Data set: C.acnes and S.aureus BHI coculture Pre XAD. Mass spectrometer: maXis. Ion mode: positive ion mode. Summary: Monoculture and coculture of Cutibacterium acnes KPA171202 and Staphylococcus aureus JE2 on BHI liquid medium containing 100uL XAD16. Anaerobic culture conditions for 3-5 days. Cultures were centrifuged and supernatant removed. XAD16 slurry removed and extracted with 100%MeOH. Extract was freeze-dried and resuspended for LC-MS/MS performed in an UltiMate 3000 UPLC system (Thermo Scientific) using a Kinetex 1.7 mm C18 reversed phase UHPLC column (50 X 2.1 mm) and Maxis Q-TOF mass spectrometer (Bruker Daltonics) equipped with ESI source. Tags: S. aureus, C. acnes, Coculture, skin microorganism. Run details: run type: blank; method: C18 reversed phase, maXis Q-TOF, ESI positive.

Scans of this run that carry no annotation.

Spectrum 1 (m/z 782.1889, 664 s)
vs, above 60% of base peak: [782.1860]
s, 25-60%: [357.0668]
m, 5-25%: [167.0559 223.0634 224.0635 225.0449 285.0090 286.0107 287.0073 299.0622 300.0599 301.0598 302.0590 355.0692 356.0692 358.0697 359.0298 360.0309 361.0267 373.0982 431.0878]
w, below 5%: [227.0440 288.0104 303.0185 305.0164 359.0634 362.0267 363.0241 371.0996 372.1008 374.0862 375.0813 429.0890 430.0884 432.0865 447.1179]

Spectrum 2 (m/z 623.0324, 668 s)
vs, above 60% of base peak: [540.0051 623.0327]
s, 25-60%: [477.9903 558.0196]
m, 5-25%: [267.9412 269.9366 274.9315 287.9484 289.9444 291.9382 311.9484 329.9588 331.9531 351.9622 353.9562 393.9717 395.9666 413.9786 415.9718 455.9893 457.9794 475.9953 541.0076]
w, below 5%: [125.9932 290.9279 309.9488 333.9514 391.9757 411.9796 414.9705 494.0021 559.0215]

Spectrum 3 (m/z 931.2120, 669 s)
vs, above 60% of base peak: [931.2020]
s, 25-60%: [223.0641 299.0638 355.0700]
m, 5-25%: [133.9802 224.0659 225.0587 285.0229 286.0111 300.0586 301.0577 356.0681 357.0645 358.0680 359.0251 359.0570 360.0391 361.0291 371.1139 373.0849 429.0866 430.0965 431.0758 432.1093 447.1074]

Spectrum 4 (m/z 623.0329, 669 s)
vs, above 60% of base peak: [540.0075 623.0345]
s, 25-60%: [393.9712 475.9929 477.9910 558.0181]
m, 5-25%: [274.9330 311.9485 331.9564 351.9588 353.9578 373.9616 391.9739 413.9764 415.9738 455.9914 457.9830 541.0140 621.4203]
w, below 5%: [204.9731 254.9224 267.9482 269.9342 287.9533 289.9438 291.9451 309.9532 311.0019 329.9644 333.9514 352.9461 414.9700 476.9991]

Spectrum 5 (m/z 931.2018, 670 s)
vs, above 60% of base peak: [931.2076]
m, 5-25%: [223.0622 224.0674 299.0592 300.0648 301.0603 355.0634 356.0713 357.0701 358.0723 359.0188 362.0173 371.1054 372.0913 373.0959 375.0758 429.0852 475.1686 887.0423]
w, below 5%: [167.0510 431.0786]

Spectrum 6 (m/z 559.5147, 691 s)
vs, above 60% of base peak: [559.5162]
m, 5-25%: [176.0659 197.0729 230.1877]
w, below 5%: [171.1017 184.0742 277.0084 289.2455]

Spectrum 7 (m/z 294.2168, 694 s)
vs, above 60% of base peak: [249.1615]
s, 25-60%: [221.1645 247.1421 294.2188]
m, 5-25%: [101.0500 124.0772 125.0694 126.0695 134.0965 135.1044 136.1095 137.0727 162.0926 163.0992 165.1044 191.0810 191.1142 193.1297 194.1387 219.1478 237.1258 239.1347 248.1531 250.1624 292.1915]
w, below 5%: [192.0571]

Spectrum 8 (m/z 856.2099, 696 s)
vs, above 60% of base peak: [856.2059]
m, 5-25%: [167.0562 223.0644 285.0085 287.0094 299.0616 300.0607 355.0672 356.0664 357.0667 358.0696 359.0309 360.0280 361.0226 362.0267 372.0952 373.1011 431.0856]
w, below 5%: [149.0434 224.0623 225.0401 225.0626 226.0428 226.0623 227.0382 286.0111 298.0771 301.0582 302.0645 303.0234 371.0993 374.0836 375.0847 376.0750 430.0884 432.0944]

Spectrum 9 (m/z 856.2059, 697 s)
vs, above 60% of base peak: [856.2070]
m, 5-25%: [167.0545 225.0596 285.0062 299.0610 300.0672 301.0591 355.0688 356.0705 357.0674 358.0694 359.0287 360.0288 361.0255 373.0959 374.0934 431.0812]
w, below 5%: [223.0658 226.0493 227.0431 239.0950 286.0082 287.0091 288.0106 302.0602 303.0622 304.0200 305.0192 362.0258 371.1014 372.1013 375.0779 417.0324 429.0934 430.0889 432.0843]

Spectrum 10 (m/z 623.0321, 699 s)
vs, above 60% of base peak: [540.0102 623.0342]
s, 25-60%: [393.9752 475.9889 477.9928 558.0195]
m, 5-25%: [125.0947 188.9869 206.9677 245.9420 267.9388 269.9408 285.9681 287.9509 289.9429 290.9327 291.9402 309.9557 329.9684 331.9574 333.9445 336.9550 350.9552 351.9627 354.9447 373.9609 391.9644 395.9633 413.9740 415.9715 455.9903 457.9869 476.9821 479.0013 541.0040 621.4288]

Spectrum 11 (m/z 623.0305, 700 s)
vs, above 60% of base peak: [540.0084 623.0316]
s, 25-60%: [393.9700 413.9749 455.9876 477.9962 558.0173]
m, 5-25%: [190.9730 204.9702 248.9734 269.9370 270.0004 274.9385 287.9496 288.9325 289.9414 290.9208 291.9492 308.9464 309.9504 311.9531 329.9579 331.9555 333.9520 351.9639 373.9803 394.9726 395.9737 398.9741 415.9675 416.9495 457.9886 475.9961 541.0161 559.0192 621.4099]

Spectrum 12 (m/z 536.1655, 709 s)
vs, above 60% of base peak: [299.0606]
s, 25-60%: [167.0558 282.2806 300.0598]
m, 5-25%: [168.0576 223.0616 225.0415 239.0951 267.0045 281.0508 301.0573 344.9777 345.9762 346.9734 359.0220 415.0390 416.0376 417.0328]
w, below 5%: [147.0674 149.0504 190.0691 227.0468 240.0967 282.0469 283.0246 299.3046 326.9686 360.0301]

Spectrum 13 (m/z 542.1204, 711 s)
vs, above 60% of base peak: [542.1229]
m, 5-25%: [169.0519 301.0578 302.0587 418.0273]
w, below 5%: [168.0586 170.0496 239.0903 242.0919 282.2718 299.0603 300.0660 345.9781 346.9736 347.9716 407.3286]

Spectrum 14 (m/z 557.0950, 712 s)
vs, above 60% of base peak: [246.1083 278.1430 299.0692 307.2300 360.1776 375.3451 413.0370 471.1875]

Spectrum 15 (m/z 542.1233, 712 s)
vs, above 60% of base peak: [542.1212]
m, 5-25%: [167.0583 299.0603 300.0636 301.0609]
w, below 5%: [146.9580 149.0476 168.0587 169.0527 176.0647 193.1200 209.0249 213.0124 228.0449 241.1007 256.2583 284.0520 302.0456 303.0612 346.9670 347.9637 348.9732 361.0159 418.0299 505.0365 508.3183]

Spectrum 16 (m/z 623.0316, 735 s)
vs, above 60% of base peak: [540.0056 623.0306]
s, 25-60%: [393.9680 477.9944 558.0205]
m, 5-25%: [162.0503 183.1116 204.9833 210.0612 233.0140 245.9399 248.9236 248.9761 260.1003 275.1631 276.1243 303.0424 321.2470 329.9686 349.9634 371.9632 395.9783 414.9536 415.9757 418.9916 455.9854 457.9934 475.9938 512.1902 520.0007 541.0085 621.4093]

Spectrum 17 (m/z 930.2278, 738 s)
vs, above 60% of base peak: [930.2298]
s, 25-60%: [355.0720 356.0684 357.0672]
m, 5-25%: [167.0540 223.0661 225.0464 239.0970 297.0864 299.0625 300.0682 301.0657 358.0672 359.0326 359.0659 360.0312 361.0254 362.0173 371.1041 372.0997 373.0920 374.0770 374.1072 375.0873 430.0906 431.0918 432.1032 445.1102 447.1216]
w, below 5%: [241.0991 285.0110 286.0158 287.0057 363.0235 429.0969 448.1321]

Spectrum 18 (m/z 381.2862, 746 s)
vs, above 60% of base peak: [291.1694 336.2257 381.2839]
s, 25-60%: [234.1134]
m, 5-25%: [112.0779 120.9864 126.0897 139.0799 157.0276 165.0844 178.0852 178.1247 180.1025 182.1116 206.1175 208.0880 211.1387 225.1608 235.1188 235.1438 236.1243 242.1300 246.1125 263.1392 279.1651 280.1762 292.1832 295.2012 306.2294 337.2302 379.2619]

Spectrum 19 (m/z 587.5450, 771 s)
vs, above 60% of base peak: [587.5501]
m, 5-25%: [115.9590 176.0700 213.0101 214.0269 235.1313 314.1001 327.1288]
w, below 5%: [218.0599 265.0597]

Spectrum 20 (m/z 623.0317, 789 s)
vs, above 60% of base peak: [540.0049 623.0317]
s, 25-60%: [477.9865 558.0150]
m, 5-25%: [287.9468 289.9419 331.9527 351.9590 353.9581 393.9707 413.9753 415.9718 455.9872 457.9843 475.9922 541.0082]
w, below 5%: [245.9392 248.9783 269.9373 290.9276 309.9525 311.9467 329.9565 333.9496 371.9666 395.9671 411.9778 478.9855 559.0217]

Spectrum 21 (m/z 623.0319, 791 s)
vs, above 60% of base peak: [540.0051 623.0317]
s, 25-60%: [477.9888 558.0155]
m, 5-25%: [331.9522 351.9580 393.9682 413.9802 415.9723 455.9872 475.9931 541.0075]
w, below 5%: [125.9924 289.9424 290.9279 353.9583 395.9661 457.9820 559.0214]

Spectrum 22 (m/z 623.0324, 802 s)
vs, above 60% of base peak: [540.0073 623.0319]
s, 25-60%: [477.9904 558.0164]
m, 5-25%: [287.9470 289.9456 290.9312 331.9539 351.9599 353.9551 393.9708 395.9714 413.9782 415.9737 455.9892 457.9847 475.9948 541.0105]
w, below 5%: [269.9388 291.9391 329.9589 333.9524 349.9643 373.9659 391.9776 478.9890 559.0179]

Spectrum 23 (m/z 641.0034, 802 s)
vs, above 60% of base peak: [602.0229 622.0222]
s, 25-60%: [244.1413 282.9380 554.4744]
m, 5-25%: [150.1004 218.0365 260.9978 268.9390 424.1767 430.7732 466.1683]

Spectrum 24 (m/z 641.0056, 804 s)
vs, above 60% of base peak: [602.0258 622.0342]
s, 25-60%: [136.0795 152.0589 224.9357 408.9333 508.4864 523.5266 582.0063]
m, 5-25%: [150.0607 169.1003 358.8618 391.9820 481.6942 586.8262 641.0095]

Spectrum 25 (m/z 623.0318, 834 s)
vs, above 60% of base peak: [540.0058 623.0316]
s, 25-60%: [393.9706 477.9888 558.0167]
m, 5-25%: [289.9446 331.9539 351.9604 413.9763 415.9723 455.9866 457.9816 475.9939 478.9886 541.0100]
w, below 5%: [125.9924 269.9357 287.9477 290.9286 291.9388 353.9551 373.9631 395.9664 559.0190]

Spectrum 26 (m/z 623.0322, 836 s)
vs, above 60% of base peak: [540.0066 623.0305]
s, 25-60%: [477.9895 558.0162]
m, 5-25%: [289.9431 331.9557 351.9608 353.9557 393.9718 413.9789 415.9726 455.9883 457.9850 475.9957 541.0094]
w, below 5%: [269.9378 287.9485 290.9293 291.9389 478.9867 559.0225]
